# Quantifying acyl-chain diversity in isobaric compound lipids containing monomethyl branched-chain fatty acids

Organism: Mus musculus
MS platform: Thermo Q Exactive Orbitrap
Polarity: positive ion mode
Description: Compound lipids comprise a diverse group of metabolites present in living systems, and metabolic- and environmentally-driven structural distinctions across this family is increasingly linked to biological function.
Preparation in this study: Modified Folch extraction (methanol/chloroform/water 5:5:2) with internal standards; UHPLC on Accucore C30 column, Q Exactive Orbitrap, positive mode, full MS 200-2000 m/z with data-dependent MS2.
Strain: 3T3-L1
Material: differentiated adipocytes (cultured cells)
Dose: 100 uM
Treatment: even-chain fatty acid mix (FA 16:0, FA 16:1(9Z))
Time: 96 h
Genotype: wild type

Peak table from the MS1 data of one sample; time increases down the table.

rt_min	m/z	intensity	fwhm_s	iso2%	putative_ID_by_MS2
25.98	792.708	7.7e6	3	-
25.98	832.738	4.2e6	3	-
25.99	815.709	1.3e7	9	17
25.99	780.743	6.8e6	9	15	C49H94O5 [M+NH4]+
26.06	926.816	9.9e6	8	-	C59H108NO6+
26.06	478.388	8.8e6	14	6
26.06	464.373	4.9e6	14	-
26.09	907.771	1.2e7	7	20
26.09	930.846	6.4e6	8	-
26.09	958.878	4.2e6	8	-
26.11	902.816	2.2e8	8	24	TG 54:3, C57H104O6 [M+NH4]+
26.11	972.894	6.6e6	7	23
26.12	900.800	1.3e7	7	-
26.12	928.829	5.0e6	11	-
26.14	603.534	1.0e7	9	-	C39H71O4+
26.14	826.776	5.9e6	9	-
26.15	881.755	2.7e7	8	18
26.16	946.878	3.2e7	7	23
26.16	932.863	1.9e7	7	-	C59H114NO6+
26.16	960.894	1.7e7	7	24
26.16	918.847	9.9e6	7	-
26.18	876.801	8.9e8	9	21	TG 52:2, C55H102O6 [M+NH4]+
26.25	850.785	1.7e9	9	18
26.25	577.518	5.0e7	9	9
26.25	920.863	4.2e7	9	22
26.25	855.739	3.3e7	9	17
26.25	906.847	2.3e7	9	-
26.25	934.878	2.1e7	9	24
26.25	892.831	1.3e7	9	-
26.25	1688.491	5.7e6	6	75
26.28	882.791	5.4e6	8	33	C57H104NO5+
26.29	820.775	5.0e6	9	14
26.31	1663.480	5.4e6	8	23
26.34	824.770	1.4e9	9	18
26.34	551.503	7.5e7	8	8	C35H67O4+
26.34	832.774	4.1e6	9	-
26.35	894.847	3.8e7	9	22
26.35	829.724	2.3e7	9	18
26.35	880.831	2.1e7	9	23
26.35	908.862	2.0e7	9	22
26.35	867.818	7.6e6	10	7
26.35	1636.460	5.8e6	8	72
26.35	1631.505	5.7e6	6	57
26.35	1662.475	4.2e6	9	-
26.36	824.835	5.5e6	8	-
26.38	836.768	9.5e6	7	-
26.38	794.759	8.5e6	9	-	C50H96O5 [M+NH4]+
26.38	862.785	5.5e6	6	-
26.38	523.508	4.7e6	10	-	C34H67O3+
26.38	810.754	4.4e6	6	-
26.42	822.754	1.2e7	7	-
26.42	848.769	9.2e6	7	-
26.42	549.487	8.3e6	15	-	C35H65O4+
26.42	820.739	7.6e6	6	-	C51H98NO6+
26.42	837.772	6.0e6	6	-
26.44	806.759	1.0e7	8	14
26.45	928.831	4.3e6	10	-
26.49	916.831	1.6e7	10	-	TG 55:3, C58H106O6 [M+NH4]+
26.49	910.821	5.7e6	8	24	C59H108NO5+
26.51	838.785	4.5e7	9	17	TG 49:0, C52H100O6 [M+NH4]+
26.54	918.844	7.1e6	9	-
26.55	890.816	1.6e8	8	23	TG 53:2, C56H104O6 [M+NH4]+
26.55	895.771	1.0e7	8	21
26.55	860.806	5.0e6	8	-	C55H102O5 [M+NH4]+
26.55	960.894	4.3e6	8	26
26.56	884.806	1.0e7	7	22
26.62	591.534	5.8e6	9	10	C38H71O4+
26.64	864.801	4.7e8	8	19	TG 51:1, C54H102O6 [M+NH4]+
26.64	869.755	1.8e7	10	21	C54H102O6 [M+Na]+
26.64	934.879	1.3e7	7	21
26.64	893.830	1.1e7	11	-
26.64	920.862	9.6e6	9	-
26.64	948.894	9.3e6	8	21
26.64	906.846	7.3e6	9	-
26.64	561.523	5.7e6	9	-	C37H69O3+
26.64	577.518	4.8e6	8	-	C37H69O4+
26.65	928.832	4.4e6	9	-	C59H106O6 [M+NH4]+
26.67	834.791	2.7e7	9	17	C53H100O5 [M+NH4]+
26.67	563.539	1.0e7	10	7
26.72	838.785	3.3e8	8	18	TG 49:0, C52H100O6 [M+NH4]+
26.72	843.740	1.1e7	9	19
26.72	908.863	1.0e7	8	18	C57H114NO6+
26.72	565.518	9.8e6	9	11
26.72	894.846	7.6e6	10	17
26.72	922.878	6.5e6	9	23
26.74	902.816	6.3e6	8	-	TG 54:3, C57H104O6 [M+NH4]+
26.74	551.503	5.4e6	9	11
26.75	822.753	2.0e7	3	-
26.75	820.738	1.9e7	3	-	TG 48:2, C51H94O6 [M+NH4]+
26.75	850.784	1.8e7	3	-
26.75	848.768	1.5e7	3	-	TG 50:2, C53H98O6 [M+NH4]+
26.75	824.769	1.3e7	3	16
26.75	876.800	8.5e6	3	-	C55H106NO6+
26.75	846.752	7.9e6	3	-
26.75	818.723	7.2e6	3	-
26.75	836.768	6.9e6	3	-
26.75	834.754	6.6e6	3	-
26.75	794.722	5.6e6	3	-
26.75	808.740	5.1e6	7	-
26.75	862.784	4.5e6	3	-
